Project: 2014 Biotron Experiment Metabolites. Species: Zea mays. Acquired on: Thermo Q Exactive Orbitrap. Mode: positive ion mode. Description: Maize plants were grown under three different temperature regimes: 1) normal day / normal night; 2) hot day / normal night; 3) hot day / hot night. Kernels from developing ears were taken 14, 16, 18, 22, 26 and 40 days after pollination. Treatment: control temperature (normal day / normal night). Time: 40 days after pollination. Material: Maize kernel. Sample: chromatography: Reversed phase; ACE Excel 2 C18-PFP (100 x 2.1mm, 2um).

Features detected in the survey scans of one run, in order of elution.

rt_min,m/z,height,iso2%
5.13,143.965,9.7e4,-
5.15,117.967,2.4e5,-
5.17,125.962,3.8e5,-
5.18,163.941,7.6e5,-
5.18,70.013,2.4e5,-
5.18,81.521,1.4e5,-
5.18,86.994,9.0e4,-
5.18,187.964,1.4e5,-
5.19,81.521,1.6e5,-
5.19,102.021,1.2e5,-
5.19,104.524,1.1e5,-
5.19,126.055,7.1e4,-
5.20,163.965,2.0e5,-
5.21,115.970,3.1e5,-
5.21,193.068,1.8e5,-
5.22,107.951,2.3e5,-
5.24,154.993,1.9e5,-
5.24,170.973,1.2e5,-
5.25,115.039,1.2e5,-
5.25,126.055,7.2e4,-
5.25,107.001,6.8e4,-
5.28,101.000,5.3e5,-
5.28,200.947,2.3e5,-
5.28,132.999,1.1e5,-
5.28,213.923,1.0e5,-
5.29,138.992,3.6e5,-
5.29,166.986,8.0e5,-
5.31,120.967,1.0e5,-
5.32,81.521,1.5e5,-
5.33,119.010,2.2e5,-
5.38,124.974,1.0e5,-
5.39,115.039,1.1e5,-
5.40,70.013,2.7e5,-
5.40,104.524,1.2e5,-
5.41,83.022,2.3e5,-
5.41,154.993,2.0e5,-
5.44,70.013,2.6e5,-
5.45,145.000,1.1e5,-
5.45,126.055,7.1e4,-
5.46,91.040,2.5e5,-
5.47,252.073,2.0e5,-
5.47,142.966,1.1e5,-
5.47,70.013,2.6e5,-
5.47,226.951,8.9e4,-
5.47,136.074,7.3e4,-
5.50,126.055,6.9e4,-
5.52,181.951,5.0e5,-
5.52,145.961,7.7e4,-
5.54,70.013,2.5e5,-
5.55,115.039,1.1e5,-
5.56,151.961,7.5e4,-
5.58,81.521,1.7e5,-
5.60,115.039,1.1e5,-
5.61,70.013,3.2e5,-
5.61,141.072,1.4e5,-
5.63,81.521,2.2e5,-
5.65,70.013,3.3e5,-
5.65,154.993,1.6e5,-
5.66,81.521,3.2e5,-
5.66,100.033,1.4e5,-
5.67,70.013,4.7e5,-
5.67,81.508,8.0e4,-
5.69,154.993,1.5e5,-
5.75,70.013,6.1e5,-
5.75,186.981,3.4e5,-
5.75,88.526,1.6e5,-
5.76,81.521,6.2e5,-
5.76,93.016,2.5e5,-
5.77,184.986,9.5e5,-
5.77,100.033,2.4e5,-
5.78,142.948,7.0e4,-
5.79,81.521,5.8e5,-
5.79,90.020,9.1e4,-
5.80,79.520,1.7e5,-
5.81,70.013,7.1e5,-
5.81,81.015,9.0e4,-
5.82,128.020,4.7e5,-
5.82,139.964,1.8e5,-
5.82,122.548,1.1e5,-
5.85,70.013,8.3e5,-
5.85,122.548,5.8e5,-
5.85,90.977,4.0e5,-
5.86,204.967,1.3e5,-
5.86,108.537,1.0e5,-
5.87,129.053,9.7e4,-
5.88,81.521,9.5e5,-
5.89,223.988,2.7e5,-
5.91,70.013,8.8e5,-
5.91,195.968,2.4e5,-
5.92,268.104,6.6e5,-
5.92,290.086,1.1e5,-
5.92,110.009,8.7e4,-
5.93,70.013,9.4e5,-
5.94,124.015,5.6e5,-
5.94,167.977,5.4e5,-
5.94,148.019,1.8e5,-
5.94,223.963,9.3e4,-
5.94,236.939,9.1e4,-
5.94,128.951,8.8e4,-
5.95,100.033,4.4e5,-
5.96,217.960,1.5e5,-
5.96,99.014,7.7e4,-
5.97,127.076,7.3e4,-
5.98,151.036,3.2e5,-
5.99,99.014,9.1e4,-
6.00,176.972,7.9e5,-
6.00,279.925,1.2e5,-
6.01,141.978,5.9e5,-
6.02,120.024,3.3e5,-
6.02,140.982,2.5e5,-
6.02,176.014,1.2e5,-
6.02,110.522,7.1e4,-
6.04,127.076,6.9e4,-
6.04,70.013,8.5e5,-
6.06,70.013,9.2e5,-
6.07,104.524,2.2e5,-
6.07,130.008,2.1e5,-
6.07,126.990,9.1e4,-
6.07,132.004,3.9e5,-
6.07,110.522,9.6e4,-
6.07,129.979,8.3e4,-
6.08,137.987,3.5e5,-
6.08,124.040,8.7e4,-
6.08,184.961,6.9e4,-
6.08,89.108,1.0e5,-
6.08,245.100,9.2e4,-
6.09,110.522,1.2e5,-
6.10,158.003,4.5e5,-
6.10,126.990,9.8e4,-
6.11,186.956,1.0e6,-
6.11,119.001,2.8e5,-
6.11,180.990,1.9e5,-
6.11,138.986,3.1e5,-
6.11,127.076,7.1e4,-
6.13,110.522,1.4e5,-
6.15,70.013,8.4e5,-
6.15,89.507,2.3e5,-
6.15,156.966,1.8e5,-
6.16,199.996,2.7e5,-
6.18,113.964,6.3e5,-
6.19,101.528,1.6e5,-
6.19,116.002,1.1e5,-
6.19,70.013,7.0e5,-
6.20,146.982,9.0e4,-
6.21,70.013,7.9e5,-
6.21,229.155,6.1e5,-
6.21,110.522,1.9e5,-
6.22,200.035,9.5e4,-
6.23,211.543,1.8e5,-
6.23,131.975,2.2e5,-
6.23,365.088,1.3e5,-
6.23,230.158,7.1e4,-
6.24,216.099,7.6e4,-
6.25,126.990,6.9e4,-
6.25,70.013,7.5e5,-
6.26,83.038,7.5e4,-
6.28,227.067,1.2e5,-
6.29,438.166,7.9e4,-
6.29,89.507,3.4e5,-
6.29,110.522,2.6e5,-
6.33,110.522,2.9e5,-
6.33,73.066,1.8e5,-
6.33,347.094,1.6e5,-
6.35,241.154,2.9e5,-
6.35,342.140,8.0e4,-
6.36,120.081,6.7e5,-
6.37,319.100,3.4e5,-
6.37,314.145,1.5e5,-
6.38,188.549,5.0e5,-
6.38,177.042,2.0e5,-
6.38,284.099,1.8e5,-
6.38,196.536,7.6e4,-
6.38,168.036,7.4e4,-
6.38,152.057,7.0e4,-
6.38,286.484,7.3e4,-
6.40,70.013,7.1e5,-
6.40,437.163,4.1e5,-
6.40,251.930,7.1e4,-
6.42,227.068,2.0e5,-
6.43,91.025,1.8e5,-
6.44,110.522,4.0e5,-
6.45,91.028,1.0e6,-
6.45,173.079,1.4e5,-
6.46,126.990,8.4e4,-
6.48,155.987,7.0e4,-
6.49,110.522,5.0e5,-
6.49,82.538,5.0e5,-
6.49,102.061,1.0e5,-
6.50,198.118,2.2e5,-
6.51,176.140,9.1e4,-
6.51,330.060,7.4e4,-
6.52,100.511,2.7e5,-
6.52,124.037,1.1e5,-
6.52,193.989,1.4e5,-
6.54,251.137,1.3e5,-
6.56,219.080,7.3e4,-
6.56,90.504,7.1e4,-
6.57,102.007,1.1e5,-
6.58,90.507,1.4e5,-
6.59,70.013,8.0e5,-
6.59,79.019,8.8e5,-
6.59,180.552,1.0e5,-
6.60,104.532,7.4e4,-
6.60,263.137,7.1e4,-
6.60,405.121,7.0e4,-
6.61,123.081,1.5e5,-
6.62,70.013,6.6e5,-
6.62,110.522,5.4e5,-
6.62,102.062,1.2e5,-
6.63,124.040,7.6e4,-
6.63,83.537,8.2e4,-
6.63,186.076,7.2e4,-
6.64,204.087,3.0e5,-
6.64,94.546,9.9e4,-
6.64,184.486,7.9e4,-
6.64,112.520,6.8e4,-
6.65,162.002,1.3e5,-
6.66,89.507,7.4e5,-
6.67,265.091,1.5e5,-
6.67,243.109,1.2e5,-
6.67,102.007,1.2e5,-
6.68,102.008,1.0e5,-
6.70,110.522,6.6e5,-
6.70,143.040,3.2e5,-
6.70,123.049,2.7e5,-
6.70,90.549,7.0e4,-
6.70,188.038,8.8e4,-
6.70,113.036,7.9e4,-
6.72,70.013,6.5e5,-
6.72,232.118,1.8e5,-
6.72,102.007,1.3e5,-
6.72,374.108,1.1e5,-
6.72,180.552,7.6e4,-
6.75,89.507,8.1e5,-
6.75,220.118,4.4e5,-
6.75,112.076,1.1e5,-
6.75,127.076,6.8e4,-
6.75,99.014,2.8e5,-
6.75,170.563,1.1e5,-
6.75,242.100,1.1e5,-
6.76,180.063,3.3e5,-
6.76,139.544,1.9e5,-
6.76,203.139,7.4e4,-
6.77,70.013,6.8e5,-
6.79,216.099,2.5e5,-
6.81,98.014,1.9e5,-
6.82,126.055,1.0e5,-
6.83,89.507,8.8e5,-
6.83,194.118,6.2e5,-
6.83,102.046,1.3e5,-
6.83,210.113,1.2e5,-
6.84,70.013,7.1e5,-
6.84,163.998,1.2e5,-
6.84,104.532,8.1e4,-
6.84,113.036,7.6e4,-
6.85,161.003,1.5e5,-
6.86,77.999,1.2e5,-
6.86,123.049,3.7e5,-
6.86,195.123,1.8e5,-
6.87,89.507,9.3e5,-
6.87,217.105,5.7e5,-
6.87,240.180,3.4e5,-
6.87,172.957,1.1e5,-
6.88,233.967,8.3e4,-
6.89,156.991,7.5e4,-
6.89,92.523,3.9e5,-
6.89,94.546,1.2e5,-
6.89,113.036,8.3e4,-
6.90,165.114,8.6e4,-
6.90,158.490,1.5e5,-
6.91,314.184,3.0e5,-
6.91,147.044,2.0e5,-
6.91,146.165,1.6e5,-
6.92,146.605,2.3e5,-
6.92,292.202,2.1e5,-
6.93,404.156,2.1e5,-
6.93,303.105,8.1e4,-
6.93,426.138,7.3e4,-
6.94,180.552,1.6e5,-
6.94,181.163,7.7e4,-
6.94,91.505,8.7e4,-
6.95,126.128,1.5e5,-
6.95,94.546,1.3e5,-
6.95,111.092,1.2e5,-
6.96,190.993,5.3e5,-
6.96,99.013,9.6e4,-
6.98,123.049,3.1e5,-
6.98,235.962,1.0e5,-
6.98,348.089,9.4e4,-
6.98,113.036,9.3e4,-
6.99,89.507,9.8e5,-
6.99,126.990,7.2e4,-
6.99,90.504,6.8e4,-
7.01,113.036,8.0e4,-
7.01,167.495,7.6e4,-
7.01,102.055,8.7e4,-
7.03,123.049,3.3e5,-
7.03,82.023,3.1e5,-
7.03,94.547,1.4e5,-
7.03,199.029,7.7e4,-
7.05,176.140,9.4e4,-
7.06,94.547,1.4e5,-
7.06,122.097,7.5e4,-
7.07,102.008,1.8e5,-
7.08,123.049,3.3e5,-
7.08,100.029,1.7e5,-
7.09,112.520,1.1e5,-
7.10,70.013,6.3e5,-
7.10,102.062,1.7e5,-
7.12,152.128,1.4e5,-
7.12,94.547,1.3e5,-
7.12,181.086,1.1e5,-
7.13,123.049,3.9e5,-
7.13,127.075,7.2e4,-
7.13,91.028,8.8e5,-
7.13,164.994,2.7e5,-
7.13,234.956,7.7e4,-
7.14,89.507,1.0e6,-
7.14,102.046,2.2e5,-
7.14,277.071,1.0e5,-
7.14,90.536,8.1e4,-
7.14,256.557,7.8e4,-
7.14,94.547,1.3e5,-
7.15,91.028,8.7e5,-
7.15,180.160,8.1e5,-
7.15,70.013,5.8e5,-
7.16,130.087,9.3e4,-
7.17,128.055,3.6e5,-
7.17,89.061,1.7e5,-
7.17,384.116,1.5e5,-
7.17,117.091,2.0e5,-
7.17,210.551,1.9e5,-
7.17,208.133,1.6e5,-
7.17,94.547,1.5e5,-
7.17,191.057,1.4e5,-
7.17,113.036,1.0e5,-
7.17,102.014,7.2e4,-
7.18,347.131,8.6e5,-
7.18,342.176,3.5e5,-
7.18,97.515,2.7e5,-
7.18,194.577,7.4e4,-
7.18,116.547,1.5e5,-
7.18,182.052,9.4e4,-
7.19,239.149,4.0e5,-
7.19,284.207,8.7e5,-
7.19,256.176,1.9e5,-
7.19,143.107,1.7e5,-
7.20,178.123,1.5e5,-
7.20,292.202,9.8e4,-
7.20,369.114,8.0e4,-
7.21,91.028,8.7e5,-
7.21,156.042,1.7e5,-
7.21,211.096,7.2e4,-
7.22,123.049,4.7e5,-
7.22,183.099,1.6e5,-
7.22,112.520,7.8e4,-
7.23,91.028,9.1e5,-
7.23,130.065,1.2e5,-
7.23,114.092,9.0e5,-
7.24,102.061,1.9e5,-
7.24,271.563,1.3e5,-
7.25,292.076,8.6e4,-
7.25,112.520,7.1e4,-
7.26,134.037,8.1e4,-
7.26,83.518,1.2e5,-
7.27,91.028,8.2e5,-
7.27,90.517,7.7e4,-
7.28,70.013,5.5e5,-
7.29,91.028,9.2e5,-
7.29,94.546,1.5e5,-
7.29,255.944,8.4e4,-
7.31,91.025,1.5e5,-
7.31,83.518,1.2e5,-
7.31,82.020,8.3e4,-
7.33,91.025,1.5e5,-
7.33,91.505,8.5e4,-
7.33,104.009,8.7e4,-
7.34,281.100,1.6e5,-
7.34,210.110,1.4e5,-
7.34,112.520,9.7e4,-
7.34,70.013,5.5e5,-
7.35,82.023,3.3e5,-
7.35,91.025,1.4e5,-
7.38,123.049,5.3e5,-
7.38,303.132,2.7e5,-
7.38,91.025,1.6e5,-
7.38,83.518,1.6e5,-
7.38,112.520,9.7e4,-
7.38,102.012,9.8e4,-
7.39,82.023,3.4e5,-
7.39,102.007,2.1e5,-
7.39,152.947,1.3e5,-
7.39,169.998,7.2e4,-
7.41,89.507,1.0e6,-
7.41,102.061,2.2e5,-
7.42,229.155,9.8e4,-
7.43,94.546,1.9e5,-
7.43,328.233,5.1e5,-
7.43,300.202,4.1e5,-
7.44,97.992,4.3e5,-
